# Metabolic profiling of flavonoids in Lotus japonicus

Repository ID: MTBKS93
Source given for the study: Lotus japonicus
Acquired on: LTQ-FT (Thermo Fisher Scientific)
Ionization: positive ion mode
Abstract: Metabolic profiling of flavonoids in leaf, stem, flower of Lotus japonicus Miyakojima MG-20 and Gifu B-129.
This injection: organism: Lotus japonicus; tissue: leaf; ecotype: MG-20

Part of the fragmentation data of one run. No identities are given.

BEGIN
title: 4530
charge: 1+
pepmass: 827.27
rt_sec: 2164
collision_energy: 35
[287.12, 886]|[432.98, 999]|[449.06, 31]|[594.82, 28]
[649.12, 59]|[650.23, 26]|[662.88, 31]|[681.03, 79]
[696.17, 26]|[780.10, 21]|[781.11, 31]|[807.19, 62]
[808.44, 34]|[809.21, 89]
END

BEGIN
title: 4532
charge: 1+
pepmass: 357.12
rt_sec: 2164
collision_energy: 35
[207.06, 999]|[270.88, 14]|[311.16, 98]|[312.24, 11]
[339.12, 12]
END

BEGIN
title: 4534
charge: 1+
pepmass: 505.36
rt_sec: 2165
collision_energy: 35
[271.35, 460]|[363.72, 75]|[372.73, 999]|[373.74, 106]
[400.71, 67]|[438.55, 586]|[439.47, 258]|[459.20, 204]
[460.27, 92]|[461.05, 67]|[469.10, 126]|[486.40, 123]
[487.08, 247]|[488.23, 69]
END

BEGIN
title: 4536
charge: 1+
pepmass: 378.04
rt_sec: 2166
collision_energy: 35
[307.96, 47]|[309.23, 278]|[309.96, 999]|[310.92, 156]
END

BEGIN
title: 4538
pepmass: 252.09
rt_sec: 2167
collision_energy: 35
[115.16, 15]|[175.04, 42]|[195.06, 12]|[206.04, 853]
[207.03, 751]|[208.11, 55]|[211.10, 41]|[233.93, 999]
[234.96, 118]
END

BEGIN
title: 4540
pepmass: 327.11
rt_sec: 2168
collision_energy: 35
[133.02, 17]|[177.03, 999]|[178.29, 10]|[250.86, 14]
[269.21, 32]|[282.13, 12]|[283.15, 327]|[283.95, 12]
[309.09, 37]
END

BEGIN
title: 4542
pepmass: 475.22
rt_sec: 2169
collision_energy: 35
[227.12, 458]|[327.16, 276]|[393.71, 303]|[411.97, 189]
[416.23, 115]|[417.14, 146]|[428.02, 113]|[428.95, 156]
[437.74, 118]|[438.98, 406]|[456.12, 299]|[457.18, 999]
[458.24, 127]|[465.02, 311]
END

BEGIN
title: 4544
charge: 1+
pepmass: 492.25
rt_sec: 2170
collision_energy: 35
[175.28, 14]|[191.30, 12]|[209.19, 89]|[227.16, 112]
[257.26, 12]|[421.20, 18]|[439.00, 240]|[456.84, 999]
[473.28, 17]|[474.34, 70]|[475.03, 336]|[482.15, 11]
END

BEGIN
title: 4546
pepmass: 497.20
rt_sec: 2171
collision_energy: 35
[227.05, 18]|[245.17, 16]|[249.23, 23]|[271.14, 54]
[289.09, 74]|[393.41, 17]|[411.23, 111]|[412.31, 26]
[435.23, 49]|[451.25, 28]|[453.18, 999]|[454.24, 235]
[478.43, 12]|[479.30, 24]
END

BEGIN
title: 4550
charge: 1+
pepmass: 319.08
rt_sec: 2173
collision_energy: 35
[155.03, 82]|[168.98, 202]|[173.04, 881]|[174.10, 24]
[177.03, 23]|[187.08, 290]|[257.16, 42]|[272.05, 21]
[273.07, 204]|[274.11, 25]|[274.90, 23]|[279.17, 63]
[301.15, 999]|[302.16, 169]
END

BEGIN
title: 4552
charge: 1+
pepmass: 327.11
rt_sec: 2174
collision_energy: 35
[177.07, 999]|[178.33, 13]|[283.17, 14]|[309.04, 28]
END

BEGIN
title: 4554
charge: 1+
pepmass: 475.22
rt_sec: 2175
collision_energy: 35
[173.19, 122]|[175.29, 55]|[191.25, 85]|[209.05, 178]
[226.46, 55]|[227.18, 529]|[327.15, 74]|[361.03, 64]
[412.98, 67]|[421.01, 100]|[439.04, 440]|[456.33, 354]
[456.99, 999]|[458.54, 69]
END

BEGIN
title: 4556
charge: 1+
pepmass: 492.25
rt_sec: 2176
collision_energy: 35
[167.15, 18]|[173.26, 61]|[175.15, 111]|[191.25, 75]
[193.21, 35]|[209.09, 489]|[227.04, 408]|[403.05, 27]
[413.12, 24]|[420.96, 56]|[439.00, 286]|[456.88, 999]
[474.31, 86]|[475.02, 333]
END

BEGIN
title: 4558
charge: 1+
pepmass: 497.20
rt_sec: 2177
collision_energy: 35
[227.11, 26]|[245.13, 40]|[249.18, 27]|[271.15, 91]
[287.09, 16]|[289.13, 164]|[393.25, 12]|[411.20, 108]
[435.16, 47]|[451.16, 29]|[453.18, 999]|[454.17, 232]
[479.15, 35]|[480.13, 13]
END

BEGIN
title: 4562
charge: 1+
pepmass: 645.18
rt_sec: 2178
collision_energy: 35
[319.14, 999]|[349.14, 374]|[494.97, 14]|[496.09, 30]
[513.16, 47]|[583.27, 13]|[599.24, 82]|[600.42, 20]
[608.97, 13]|[625.40, 27]|[626.94, 108]|[627.96, 22]
END

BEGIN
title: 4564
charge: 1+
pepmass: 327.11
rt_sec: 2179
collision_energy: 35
[177.05, 999]|[283.14, 11]|[309.12, 35]
END

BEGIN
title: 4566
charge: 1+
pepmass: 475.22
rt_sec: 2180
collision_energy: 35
[173.16, 49]|[175.13, 41]|[191.15, 83]|[209.11, 208]
[227.07, 517]|[327.24, 36]|[403.14, 34]|[413.07, 68]
[421.07, 47]|[438.60, 37]|[439.21, 283]|[456.26, 64]
[456.96, 999]|[458.10, 27]
END

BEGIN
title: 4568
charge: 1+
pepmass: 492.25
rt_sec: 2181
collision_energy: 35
[167.18, 34]|[173.30, 91]|[175.19, 214]|[191.19, 136]
[193.16, 56]|[209.06, 997]|[227.01, 728]|[402.98, 50]
[413.05, 58]|[421.13, 73]|[439.09, 398]|[456.17, 46]
[456.89, 999]|[474.85, 449]
END

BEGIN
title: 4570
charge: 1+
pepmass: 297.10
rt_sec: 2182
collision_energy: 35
[147.10, 999]|[148.21, 18]|[165.06, 48]|[249.20, 26]
[250.05, 93]|[251.05, 25]|[279.14, 207]
END

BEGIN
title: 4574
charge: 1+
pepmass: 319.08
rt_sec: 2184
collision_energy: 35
[147.12, 56]|[155.03, 312]|[156.14, 17]|[168.99, 225]
[170.08, 26]|[173.00, 863]|[174.09, 45]|[187.13, 175]
[257.08, 39]|[273.00, 186]|[274.26, 26]|[279.19, 47]
[300.99, 999]|[302.03, 168]
END

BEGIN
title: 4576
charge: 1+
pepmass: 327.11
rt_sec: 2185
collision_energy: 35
[177.04, 999]|[178.21, 11]|[283.13, 27]|[309.16, 31]
END

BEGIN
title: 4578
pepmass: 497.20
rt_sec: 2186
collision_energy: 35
[227.15, 21]|[245.16, 46]|[249.26, 33]|[271.06, 76]
[287.08, 29]|[289.12, 150]|[290.19, 16]|[411.26, 100]
[412.27, 15]|[435.22, 36]|[453.24, 999]|[454.36, 191]
[478.03, 19]|[479.15, 53]
END

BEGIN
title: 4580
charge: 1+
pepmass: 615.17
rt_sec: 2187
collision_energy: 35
[319.06, 999]|[450.97, 11]|[465.22, 19]|[466.18, 16]
[481.08, 11]|[483.08, 44]|[569.25, 19]|[595.10, 17]
[596.28, 16]|[597.11, 65]|[598.08, 13]
END

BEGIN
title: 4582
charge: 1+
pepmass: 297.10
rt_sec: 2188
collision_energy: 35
[147.09, 999]|[148.19, 30]|[165.06, 49]|[250.09, 19]
[251.10, 13]|[279.07, 228]
END

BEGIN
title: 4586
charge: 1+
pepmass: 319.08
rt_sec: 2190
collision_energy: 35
[147.08, 83]|[155.11, 563]|[168.98, 296]|[170.12, 47]
[173.03, 926]|[174.07, 45]|[187.02, 162]|[188.19, 33]
[257.13, 77]|[273.17, 301]|[274.29, 58]|[279.09, 51]
[301.02, 999]|[302.10, 150]
END

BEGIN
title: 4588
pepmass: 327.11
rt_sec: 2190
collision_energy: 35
[177.09, 999]|[178.23, 16]|[269.26, 25]|[283.11, 204]
[309.09, 37]
END

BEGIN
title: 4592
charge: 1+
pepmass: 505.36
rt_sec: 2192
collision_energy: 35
[271.35, 999]|[343.21, 40]|[431.31, 76]|[438.07, 52]
[438.91, 44]|[458.20, 50]|[459.18, 200]|[460.19, 78]
[461.28, 59]|[469.12, 38]|[486.05, 120]|[487.16, 141]
[488.22, 72]|[489.44, 59]
END

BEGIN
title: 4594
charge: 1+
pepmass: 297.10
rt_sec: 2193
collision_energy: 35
[147.08, 999]|[148.28, 20]|[165.10, 55]|[249.18, 30]
[250.09, 125]|[251.04, 37]|[279.11, 219]
END

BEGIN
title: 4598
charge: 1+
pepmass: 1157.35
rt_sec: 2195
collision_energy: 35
[633.02, 365]|[872.47, 151]|[890.32, 118]|[1009.50, 164]
[1011.65, 167]|[1020.95, 217]|[1023.26, 235]|[1042.33, 147]
[1051.41, 157]|[1113.96, 181]|[1116.62, 133]|[1118.70, 265]
[1140.10, 421]|[1142.96, 999]
END

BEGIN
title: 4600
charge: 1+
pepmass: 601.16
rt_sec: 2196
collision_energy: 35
[309.07, 74]|[455.03, 999]|[456.03, 167]|[582.51, 13]
END

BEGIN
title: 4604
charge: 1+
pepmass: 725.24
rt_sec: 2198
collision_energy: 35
[287.20, 270]|[329.10, 62]|[353.03, 22]|[379.17, 21]
[397.13, 100]|[415.00, 91]|[433.04, 999]|[475.11, 36]
[543.10, 37]|[561.02, 72]|[578.94, 828]|[602.97, 16]
[621.05, 29]|[706.98, 29]
END

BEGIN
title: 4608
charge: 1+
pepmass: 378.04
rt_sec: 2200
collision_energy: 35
[308.02, 51]|[309.24, 242]|[309.99, 999]|[311.01, 110]
END

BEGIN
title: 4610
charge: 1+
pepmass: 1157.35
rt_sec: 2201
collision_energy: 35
[682.43, 135]|[810.63, 660]|[1011.35, 999]|[1112.67, 592]
[1140.07, 871]
END

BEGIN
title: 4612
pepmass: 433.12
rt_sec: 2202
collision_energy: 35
[287.06, 999]|[288.12, 169]|[387.10, 10]|[415.11, 25]
END

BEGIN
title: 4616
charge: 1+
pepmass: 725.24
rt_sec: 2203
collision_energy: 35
[287.12, 244]|[329.06, 40]|[397.10, 89]|[415.16, 99]
[432.98, 999]|[457.11, 19]|[475.00, 32]|[525.01, 20]
[543.01, 40]|[561.02, 80]|[578.95, 781]|[580.08, 20]
[621.08, 28]|[707.00, 35]
END

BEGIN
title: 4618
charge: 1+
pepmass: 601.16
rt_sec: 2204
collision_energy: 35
[309.08, 72]|[455.09, 999]|[456.12, 115]|[479.10, 15]
[526.33, 10]|[583.26, 19]
END

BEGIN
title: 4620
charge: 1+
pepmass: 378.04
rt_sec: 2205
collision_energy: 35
[308.04, 51]|[309.21, 224]|[309.99, 999]|[310.94, 139]
END

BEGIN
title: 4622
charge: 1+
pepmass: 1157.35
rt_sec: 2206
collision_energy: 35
[795.79, 132]|[871.01, 170]|[972.97, 127]|[980.73, 155]
[981.37, 155]|[995.28, 253]|[1011.14, 266]|[1013.68, 224]
[1015.10, 392]|[1062.33, 999]|[1066.41, 505]|[1097.82, 123]
[1114.07, 245]|[1129.76, 171]
END

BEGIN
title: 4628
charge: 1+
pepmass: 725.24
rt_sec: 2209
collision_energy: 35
[287.20, 223]|[329.17, 46]|[353.30, 33]|[397.12, 121]
[415.11, 99]|[433.01, 999]|[457.06, 27]|[475.20, 29]
[542.99, 38]|[561.10, 95]|[578.44, 57]|[579.04, 724]
[621.01, 32]|[707.00, 42]
END

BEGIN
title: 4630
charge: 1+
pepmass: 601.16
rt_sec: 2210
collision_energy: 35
[309.06, 78]|[455.03, 999]|[456.12, 219]|[525.86, 16]
END

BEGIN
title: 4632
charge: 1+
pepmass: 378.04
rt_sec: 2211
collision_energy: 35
[308.06, 51]|[309.14, 226]|[309.93, 999]|[310.90, 142]
END

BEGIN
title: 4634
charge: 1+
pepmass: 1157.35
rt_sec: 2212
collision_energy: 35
[828.26, 372]|[842.63, 453]|[871.04, 687]|[977.15, 555]
[996.48, 534]|[1009.27, 481]|[1010.14, 434]|[1011.14, 467]
[1055.08, 999]|[1066.95, 393]|[1097.10, 904]|[1112.49, 339]
[1116.89, 827]|[1123.43, 368]
END

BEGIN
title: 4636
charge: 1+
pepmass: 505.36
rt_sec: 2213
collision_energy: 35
[177.23, 35]|[271.23, 999]|[398.13, 32]|[431.36, 33]
[438.11, 91]|[439.07, 38]|[459.16, 156]|[460.20, 49]
[461.08, 42]|[468.95, 61]|[486.23, 63]|[487.27, 156]
[488.32, 52]|[494.82, 50]
END

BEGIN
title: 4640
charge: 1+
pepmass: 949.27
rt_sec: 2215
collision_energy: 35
[287.19, 62]|[321.26, 43]|[339.04, 76]|[449.16, 76]
[625.01, 999]|[660.04, 38]|[736.52, 30]|[786.43, 39]
[787.06, 308]|[803.06, 45]|[863.94, 32]|[929.30, 32]
[930.84, 37]|[933.67, 30]
END

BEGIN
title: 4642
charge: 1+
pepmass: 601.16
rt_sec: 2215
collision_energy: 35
[309.09, 78]|[421.25, 10]|[455.03, 999]|[456.13, 204]
[583.17, 15]
END

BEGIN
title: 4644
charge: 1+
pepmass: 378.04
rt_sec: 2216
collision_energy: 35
[307.99, 55]|[309.22, 261]|[309.99, 999]|[311.09, 120]
END

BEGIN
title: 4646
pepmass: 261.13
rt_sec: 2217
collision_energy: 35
[98.09, 736]|[126.11, 56]|[144.10, 73]|[186.03, 95]
[204.08, 113]|[215.18, 137]|[216.06, 51]|[218.22, 73]
[218.90, 158]|[219.99, 99]|[240.67, 81]|[242.21, 223]
[243.14, 266]|[261.13, 999]
END

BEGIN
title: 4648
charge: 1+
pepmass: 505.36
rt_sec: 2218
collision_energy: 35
[255.22, 67]|[271.22, 999]|[373.48, 69]|[455.64, 80]
[459.08, 366]|[460.14, 95]|[461.11, 70]|[468.74, 114]
[473.00, 106]|[485.35, 79]|[486.17, 141]|[487.11, 195]
[488.11, 235]|[495.15, 93]
END

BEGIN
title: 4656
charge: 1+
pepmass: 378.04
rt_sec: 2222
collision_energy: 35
[307.98, 64]|[309.27, 281]|[309.97, 999]|[311.00, 113]
END

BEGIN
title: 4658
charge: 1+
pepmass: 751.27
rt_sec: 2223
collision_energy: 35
[289.22, 36]|[293.14, 373]|[307.19, 48]|[381.30, 39]
[447.11, 49]|[465.08, 149]|[483.17, 85]|[539.20, 119]
[556.53, 43]|[557.19, 158]|[573.13, 43]|[715.24, 49]
[732.51, 93]|[733.15, 999]
END

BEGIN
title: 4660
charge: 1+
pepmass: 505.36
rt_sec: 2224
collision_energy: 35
[257.15, 274]|[271.31, 399]|[412.45, 175]|[422.84, 174]
[433.00, 220]|[459.18, 999]|[463.17, 300]|[469.18, 334]
[473.46, 208]|[485.17, 288]|[486.01, 344]|[486.98, 566]
[489.30, 255]|[495.02, 296]
END

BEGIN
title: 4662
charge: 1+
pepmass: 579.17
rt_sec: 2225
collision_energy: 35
[287.14, 56]|[431.16, 18]|[433.02, 999]|[433.96, 53]
END

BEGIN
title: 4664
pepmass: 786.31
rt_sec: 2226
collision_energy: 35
[293.01, 21]|[483.21, 20]|[501.00, 23]|[557.28, 52]
[575.08, 250]|[592.74, 38]|[715.20, 18]|[733.07, 154]
[751.02, 999]|[752.01, 32]|[754.04, 66]|[766.56, 28]
[767.28, 75]|[768.24, 48]
END

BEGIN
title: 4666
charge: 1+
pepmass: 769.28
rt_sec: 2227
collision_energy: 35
[287.20, 855]|[655.33, 523]|[656.41, 441]|[694.70, 799]
[718.71, 384]|[724.15, 399]|[725.04, 425]|[734.08, 477]
[736.15, 750]|[737.01, 475]|[738.27, 432]|[749.22, 403]
[750.18, 999]|[751.14, 581]
END

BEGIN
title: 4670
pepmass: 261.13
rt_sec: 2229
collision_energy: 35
[97.97, 809]|[139.90, 61]|[184.68, 77]|[204.12, 115]
[215.13, 90]|[218.93, 180]|[220.02, 62]|[220.88, 71]
[240.39, 87]|[241.15, 56]|[242.17, 191]|[243.25, 175]
[244.12, 115]|[261.09, 999]
END

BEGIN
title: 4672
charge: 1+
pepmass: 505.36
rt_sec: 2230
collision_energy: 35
[257.22, 300]|[271.23, 699]|[384.70, 453]|[418.87, 261]
[426.85, 275]|[444.72, 518]|[459.15, 999]|[460.09, 341]
[468.46, 400]|[486.10, 810]|[487.00, 562]|[487.96, 629]
[488.99, 314]|[494.42, 311]
END

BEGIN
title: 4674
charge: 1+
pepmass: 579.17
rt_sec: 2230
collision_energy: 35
[287.10, 69]|[431.12, 13]|[433.01, 999]|[434.02, 49]
END

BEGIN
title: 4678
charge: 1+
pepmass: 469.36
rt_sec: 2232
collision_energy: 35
[235.21, 632]|[297.12, 450]|[307.16, 999]|[325.22, 653]
[409.20, 863]|[421.44, 430]|[423.01, 416]|[424.13, 352]
[425.05, 694]|[451.09, 899]|[452.16, 807]|[453.17, 577]
[460.03, 369]|[460.87, 369]
END

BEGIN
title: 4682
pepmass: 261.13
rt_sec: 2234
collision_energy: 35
[97.98, 999]|[99.05, 77]|[140.24, 110]|[185.95, 72]
[204.22, 97]|[219.05, 160]|[219.92, 102]|[220.90, 102]
[237.95, 57]|[239.54, 73]|[242.21, 356]|[243.08, 250]
[244.20, 107]|[261.25, 811]
END

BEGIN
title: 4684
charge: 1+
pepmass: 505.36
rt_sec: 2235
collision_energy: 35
[257.10, 515]|[271.21, 999]|[342.91, 371]|[385.04, 351]
[430.87, 224]|[432.33, 315]|[445.01, 234]|[459.12, 967]
[460.23, 382]|[472.14, 216]|[486.13, 456]|[487.13, 980]
[488.34, 418]|[493.93, 193]
END
